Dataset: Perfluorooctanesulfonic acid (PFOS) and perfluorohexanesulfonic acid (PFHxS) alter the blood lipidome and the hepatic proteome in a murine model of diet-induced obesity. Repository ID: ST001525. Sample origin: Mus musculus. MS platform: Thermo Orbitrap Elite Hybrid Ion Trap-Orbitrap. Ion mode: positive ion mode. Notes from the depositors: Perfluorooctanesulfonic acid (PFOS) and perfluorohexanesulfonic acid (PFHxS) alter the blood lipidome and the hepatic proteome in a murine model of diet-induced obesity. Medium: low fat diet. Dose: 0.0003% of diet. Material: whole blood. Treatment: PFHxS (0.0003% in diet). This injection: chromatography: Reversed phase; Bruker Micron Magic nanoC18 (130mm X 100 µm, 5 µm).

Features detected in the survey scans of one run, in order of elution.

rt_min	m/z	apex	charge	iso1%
30.76	616.140	1.4e3	-	-
30.79	367.173	9.4e2	-	-
30.79	690.427	7.7e2	-	-
30.79	394.083	6.6e2	-	-
30.79	488.109	6.2e2	-	-
30.81	597.152	7.5e2	-	-
30.83	432.885	7.3e3	-	-
30.83	419.316	9.8e2	-	-
30.83	1038.272	6.5e2	-	-
30.86	434.882	3.6e3	-	-
30.86	373.220	1.8e3	-	-
30.88	751.439	1.3e3	1	51
30.88	413.096	1.3e3	-	-
30.93	432.091	1.2e3	-	-
30.93	476.199	7.7e2	-	-
30.93	832.241	6.4e2	-	-
30.97	934.946	7.4e2	-	-
31.05	378.266	6.5e2	-	-
31.08	441.072	6.8e3	1	24
31.08	481.064	3.6e3	1	32
31.08	974.813	6.7e2	-	-
31.10	459.083	3.3e3	1	25
31.10	476.109	1.3e3	-	-
31.10	606.303	7.4e2	-	-
31.10	419.029	7.0e2	-	-
31.13	476.003	6.1e2	-	-
31.17	465.128	6.1e2	-	-
31.20	467.225	6.4e2	-	-
31.25	445.277	7.3e2	-	-
31.42	402.964	6.1e2	-	-
31.44	688.198	7.0e2	-	-
31.47	566.071	7.6e2	-	-
31.49	353.193	9.2e2	-	-
31.49	529.072	6.3e2	-	-
31.52	449.097	8.0e2	-	-
31.54	414.061	7.7e3	1	21
31.54	584.356	2.9e3	1	32
31.54	454.053	1.8e3	-	-
31.54	654.125	9.7e2	-	-
31.54	376.202	7.5e2	-	-
31.56	598.129	6.5e2	-	-
31.60	432.072	1.3e3	-	-
31.60	582.103	7.8e2	-	-
31.65	419.030	6.2e2	-	-
31.67	372.319	8.0e2	-	-
31.70	507.083	1.4e3	-	-
31.70	580.124	9.2e2	-	-
31.70	601.189	8.1e2	-	-
31.73	670.174	8.2e2	-	-
31.73	509.874	7.0e2	-	-
31.77	471.306	3.5e3	1	25
31.77	596.356	1.4e3	1	55
31.77	387.098	1.1e3	-	-
31.77	832.240	1.1e3	-	-
31.77	382.072	7.4e2	-	-
31.77	391.210	6.1e2	-	-
31.83	624.236	1.4e3	-	-
31.86	594.157	6.6e3	-	-
31.86	595.344	9.6e2	-	-
31.86	464.130	8.6e2	-	-
31.86	471.183	8.5e2	-	-
31.86	552.272	7.5e2	-	-
31.86	399.021	6.6e2	-	-
31.88	520.138	2.0e4	-	-
31.88	493.030	6.9e2	-	-
31.88	379.173	6.8e2	-	-
31.88	407.204	6.1e2	-	-
31.90	974.813	6.0e2	-	-
31.93	521.135	1.3e4	-	-
31.93	432.090	8.8e2	-	-
31.93	359.064	7.3e2	-	-
31.95	374.102	7.5e2	-	-
31.95	464.150	6.5e2	-	-
32.03	736.844	7.3e2	-	-
32.03	421.329	6.7e2	-	-
32.09	464.143	6.0e3	-	-
32.09	356.073	2.3e3	-	-
32.09	363.178	1.0e3	-	-
32.09	527.069	8.5e2	-	-
32.14	358.049	7.1e2	-	-
32.18	428.891	3.3e3	-	-
32.18	434.882	2.6e3	-	-
32.18	371.316	2.1e3	-	-
32.18	454.867	1.3e3	-	-
32.20	430.888	7.5e3	1	7
32.20	452.870	1.7e3	-	-
32.20	389.251	1.2e3	-	-
32.20	450.873	1.1e3	-	-
32.20	436.880	8.8e2	-	-
32.20	456.864	8.1e2	-	-
32.20	356.280	6.2e2	-	-
32.22	394.289	6.6e2	-	-
32.22	451.165	6.4e2	-	-
32.25	664.198	1.4e3	1	39
32.25	607.210	1.0e3	-	-
32.32	449.121	9.7e2	-	-
32.32	427.281	6.7e2	-	-
32.34	643.888	6.3e2	-	-
32.38	670.151	6.4e2	-	-
32.38	483.133	6.4e2	-	-
32.45	464.150	7.9e2	-	-
32.48	674.432	6.7e2	-	-
32.48	732.429	6.6e2	2	95
32.52	571.323	1.4e3	-	-
32.52	690.159	6.3e2	-	-
32.52	1038.271	6.2e2	1	79
32.55	665.901	9.2e2	-	-
32.65	625.236	6.5e2	-	-
32.68	652.145	1.3e3	-	-
32.68	687.914	8.0e2	-	-
32.70	432.091	1.0e3	-	-
32.70	707.911	6.1e2	-	-
32.73	709.927	1.0e3	-	-
32.73	657.388	9.2e2	2	84
32.73	679.400	8.2e2	2	86
32.73	427.230	6.1e2	-	-
32.75	687.200	1.4e3	1	50
32.75	653.143	8.2e2	-	-
32.75	566.309	6.3e2	-	-
32.80	368.241	1.3e3	-	-
32.80	601.087	1.1e3	-	-
32.80	675.380	8.2e2	-	-
32.80	731.940	7.3e2	-	-
32.80	761.219	6.3e2	-	-
32.82	701.413	8.9e2	2	61
32.82	464.150	7.0e2	-	-
32.82	565.054	6.7e2	-	-
32.86	577.126	8.2e3	1	51
32.86	441.209	1.7e3	-	-
32.86	374.244	8.5e2	-	-
32.86	609.359	7.6e2	-	-
32.91	626.330	1.1e3	-	-
32.91	702.941	1.1e3	-	-
32.91	352.062	8.4e2	-	-
32.91	417.040	7.9e2	-	-
32.91	723.929	7.1e2	-	-
32.91	636.902	7.0e2	-	-
32.95	430.888	7.9e3	-	-
32.95	432.885	6.1e3	-	-
32.95	428.891	3.4e3	-	-
32.95	580.105	2.9e3	-	-
32.95	434.882	2.9e3	-	-
32.95	452.870	2.2e3	-	-
32.95	500.379	1.9e3	-	-
32.95	653.124	1.7e3	-	-
32.95	483.353	1.2e3	-	-
32.95	710.485	7.6e2	-	-
32.95	719.405	7.6e2	-	-
32.95	529.072	6.5e2	-	-
32.95	615.178	6.4e2	-	-
32.97	505.335	2.6e3	1	35
32.97	494.192	9.1e2	-	-
32.97	608.319	8.1e2	-	-
32.97	655.904	7.2e2	-	-
33.01	504.107	1.8e4	-	-
33.01	505.104	1.4e4	-	-
33.01	440.088	4.0e3	1	27
33.01	462.070	1.3e3	-	-
33.01	711.455	8.8e2	-	-
33.01	1037.271	8.8e2	-	-
33.01	541.208	8.7e2	-	-
33.01	635.385	7.2e2	-	-
33.01	655.884	7.1e2	-	-
33.01	527.069	6.9e2	-	-
33.01	554.345	6.6e2	-	-
33.01	753.953	6.5e2	-	-
33.06	664.198	3.0e3	1	38
33.06	677.897	7.5e2	-	-
33.08	432.090	1.8e3	-	-
33.08	724.452	1.1e3	-	-
33.08	466.140	7.4e2	-	-
33.08	618.340	6.8e2	-	-
33.08	550.278	6.6e2	-	-
33.10	702.439	2.0e3	-	-
33.10	449.149	1.6e3	-	-
33.10	680.927	1.3e3	-	-
33.10	746.968	8.6e2	-	-
33.10	614.387	8.1e2	-	-
33.10	754.979	7.8e2	-	-
33.14	385.183	1.1e3	-	-
33.14	679.411	8.1e2	-	-
33.14	557.095	7.7e2	-	-
33.14	614.307	6.7e2	-	-
33.22	541.121	1.1e4	1	38
33.22	592.324	3.8e3	1	36
33.22	506.104	3.6e3	1	37
33.22	688.939	1.4e3	-	-
33.22	622.900	1.1e3	-	-
33.22	691.417	1.0e3	-	-
33.22	669.403	8.0e2	-	-
33.22	555.278	7.9e2	-	-
33.22	591.312	6.7e2	-	-
33.24	469.098	1.2e4	1	24
33.24	684.203	1.0e4	1	55
33.24	431.092	3.2e3	-	-
33.24	399.199	2.3e3	-	-
33.24	760.220	1.2e3	-	-
33.24	566.070	1.1e3	-	-
33.24	617.137	1.0e3	-	-
33.24	459.172	8.3e2	-	-
33.24	565.053	8.2e2	-	-
33.24	606.340	7.1e2	-	-
33.24	534.283	7.0e2	-	-
33.24	572.297	6.8e2	-	-
33.24	493.014	6.5e2	-	-
33.29	594.340	5.7e3	1	34
33.29	393.086	2.1e3	-	-
33.29	471.131	1.8e3	-	-
33.29	577.332	1.5e3	-	-
33.29	755.479	1.3e3	-	-
33.29	636.400	1.1e3	-	-
33.29	369.123	1.0e3	-	-
33.29	732.966	1.0e3	2	96
33.29	645.415	9.1e2	-	-
33.29	616.322	9.1e2	-	-
33.29	489.113	7.3e2	-	-
33.33	658.412	1.5e3	-	-
33.33	540.307	1.5e3	-	-
33.33	482.154	1.5e3	-	-
33.33	598.311	1.1e3	-	-
33.33	575.316	1.1e3	-	-
33.33	689.441	9.4e2	-	-
33.33	443.225	8.9e2	-	-
33.33	649.242	8.7e2	-	-
33.33	667.428	8.6e2	-	-
33.33	699.930	8.2e2	-	-
33.40	776.231	3.4e3	1	58
33.40	815.212	2.1e3	1	78
33.40	702.213	1.8e3	-	-
33.40	521.333	1.8e3	-	-
33.40	417.040	1.6e3	-	-
33.40	629.194	1.4e3	-	-
33.40	558.170	1.3e3	-	-
33.40	358.048	1.3e3	-	-
33.40	433.065	1.1e3	-	-
33.40	401.215	9.4e2	-	-
33.40	634.150	9.3e2	-	-
33.40	448.099	7.9e2	-	-
33.44	441.297	6.7e3	1	33
33.44	385.092	2.1e3	-	-
33.44	455.087	1.4e3	-	-
33.44	352.181	9.8e2	-	-
33.44	374.080	9.1e2	-	-
33.44	549.038	9.1e2	-	-
33.44	425.251	9.0e2	-	-
33.44	677.917	8.7e2	-	-
33.44	636.386	8.6e2	-	-
33.44	609.358	8.2e2	-	-
33.46	414.269	1.5e4	1	11
33.46	441.071	2.7e3	-	-
33.46	383.204	2.6e3	-	-
33.46	369.125	1.5e3	-	-
33.46	481.064	8.2e2	-	-
33.46	481.262	7.0e2	-	-
33.49	469.328	2.3e3	-	-
33.49	419.315	1.2e3	-	-
33.49	724.954	9.2e2	-	-
33.49	350.251	8.5e2	-	-
33.49	397.096	7.6e2	-	-
33.51	387.119	2.3e3	-	-
33.51	503.319	1.3e3	-	-
33.51	395.081	1.1e3	-	-
33.51	721.943	9.0e2	-	-
33.51	561.338	7.8e2	-	-
33.51	711.454	7.1e2	-	-
33.56	431.261	4.6e3	1	26
33.56	353.194	2.0e3	-	-
33.56	746.465	9.7e2	-	-
33.56	556.302	9.2e2	-	-
33.61	399.239	3.6e3	-	-
33.61	358.071	3.1e3	-	-
33.61	385.235	1.5e3	-	-
33.61	387.097	1.3e3	-	-
33.61	666.926	1.2e3	-	-
33.61	455.313	1.1e3	-	-
33.66	399.021	8.6e3	-	-
33.66	351.178	5.7e3	-	-
33.66	576.328	4.9e3	-	-
33.66	475.018	4.7e3	1	39
33.66	401.036	3.2e3	-	-
33.66	357.203	2.6e3	-	-
33.66	369.225	2.5e3	-	-
33.66	608.355	2.2e3	-	-
33.66	375.214	2.1e3	-	-
33.66	393.084	2.0e3	-	-
33.66	481.156	1.9e3	-	-
33.66	397.183	1.8e3	-	-
33.66	680.425	1.5e3	-	-
33.66	644.913	1.2e3	-	-
33.66	381.021	1.2e3	-	-
33.66	631.353	8.9e2	-	-
33.66	453.246	8.5e2	-	-
33.66	360.244	7.9e2	-	-
33.66	369.152	7.5e2	-	-
33.66	483.256	7.5e2	-	-
33.71	365.193	4.6e3	-	-
33.71	393.225	2.1e3	-	-
33.71	366.225	1.6e3	-	-
33.71	353.157	1.5e3	-	-
33.71	609.308	1.0e3	-	-
33.71	383.098	9.6e2	-	-
33.71	547.076	8.5e2	-	-
33.71	483.133	8.5e2	-	-
33.71	371.220	8.4e2	-	-
33.71	655.903	7.2e2	-	-
33.75	362.024	3.7e3	-	-
33.75	503.134	3.5e3	-	-
33.75	363.141	1.7e3	-	-
33.75	610.371	1.5e3	-	-
33.75	381.225	1.3e3	-	-
33.75	435.199	1.2e3	-	-
33.75	350.202	1.1e3	-	-
33.79	413.096	7.4e3	-	-
33.79	357.049	5.0e3	-	-
33.79	350.987	2.6e3	-	-
33.79	351.142	1.5e3	-	-
33.79	363.022	1.3e3	-	-
33.79	433.220	1.1e3	-	-
33.79	382.044	1.1e3	-	-
33.79	394.083	1.1e3	-	-
33.79	351.087	8.3e2	-	-
33.79	515.086	8.3e2	-	-
33.84	428.891	3.6e3	-	-
33.84	414.061	3.5e3	-	-
33.84	373.220	2.5e3	-	-
33.84	353.146	2.5e3	-	-
33.84	352.239	1.1e3	-	-
33.84	437.251	1.0e3	-	-
33.84	614.179	9.5e2	-	-
33.89	363.177	3.7e3	-	-
33.89	421.328	2.3e3	-	-
33.89	367.209	2.3e3	-	-
33.89	423.235	2.3e3	-	-
33.89	359.070	2.2e3	-	-
33.89	363.214	2.2e3	-	-
33.89	379.172	2.0e3	-	-
33.89	375.178	2.0e3	-	-
33.89	382.100	1.5e3	-	-
33.89	426.218	9.6e2	-	-
33.94	455.225	9.7e3	-	-
33.94	395.259	4.6e3	-	-
33.94	365.136	3.4e3	1	23
33.94	367.173	2.8e3	-	-
33.94	383.156	2.8e3	-	-
33.94	415.232	2.7e3	-	-
33.94	379.263	2.5e3	-	-
33.94	365.157	2.2e3	-	-
33.94	493.047	2.2e3	-	-
33.94	407.204	2.2e3	-	-
33.94	369.188	2.1e3	-	-
33.94	379.208	1.9e3	-	-
33.94	501.109	1.8e3	-	-
33.94	389.193	1.7e3	-	-
33.94	405.188	1.6e3	-	-
33.94	373.198	1.5e3	-	-
33.94	395.168	1.5e3	-	-
33.94	383.167	1.3e3	-	-
33.94	379.245	1.1e3	-	-
33.94	350.166	1.1e3	-	-
33.94	392.288	1.0e3	-	-
33.94	351.251	9.6e2	-	-
33.94	480.265	8.1e2	-	-
34.00	353.173	1.7e4	-	-
34.00	351.214	5.2e3	1	17
34.00	421.220	3.2e3	-	-
34.00	457.128	2.5e3	-	-
34.00	355.245	2.4e3	-	-
34.00	618.154	2.3e3	-	-
34.00	393.188	1.7e3	-	-
34.00	397.221	1.6e3	-	-
34.00	423.199	1.3e3	-	-
34.00	385.005	1.2e3	-	-
34.00	366.197	9.8e2	-	-
34.00	401.230	9.3e2	-	-
34.00	483.152	9.1e2	-	-
34.00	393.243	7.8e2	-	-
34.05	367.136	1.7e4	-	-
34.05	389.251	1.4e4	1	17
34.05	425.287	1.1e4	-	-
34.05	374.114	1.0e4	-	-
34.05	381.101	7.5e3	-	-
34.05	352.267	3.2e3	-	-
34.05	361.198	2.2e3	-	-
34.05	400.020	1.9e3	-	-
34.05	395.204	1.7e3	-	-
34.05	567.047	1.6e3	-	-
34.05	369.125	1.6e3	-	-
34.05	422.236	1.0e3	-	-
34.05	381.152	9.5e2	-	-
34.05	572.296	8.1e2	-	-
34.10	375.155	2.0e4	-	-
34.10	437.193	2.0e4	1	22
34.10	552.329	9.1e3	1	29
34.10	401.159	4.3e3	-	-
34.10	590.308	2.6e3	-	-
34.10	623.154	2.5e3	-	-
34.10	390.275	2.2e3	-	-
34.10	357.146	2.2e3	-	-
34.10	434.230	2.1e3	-	-
34.10	471.220	1.6e3	-	-
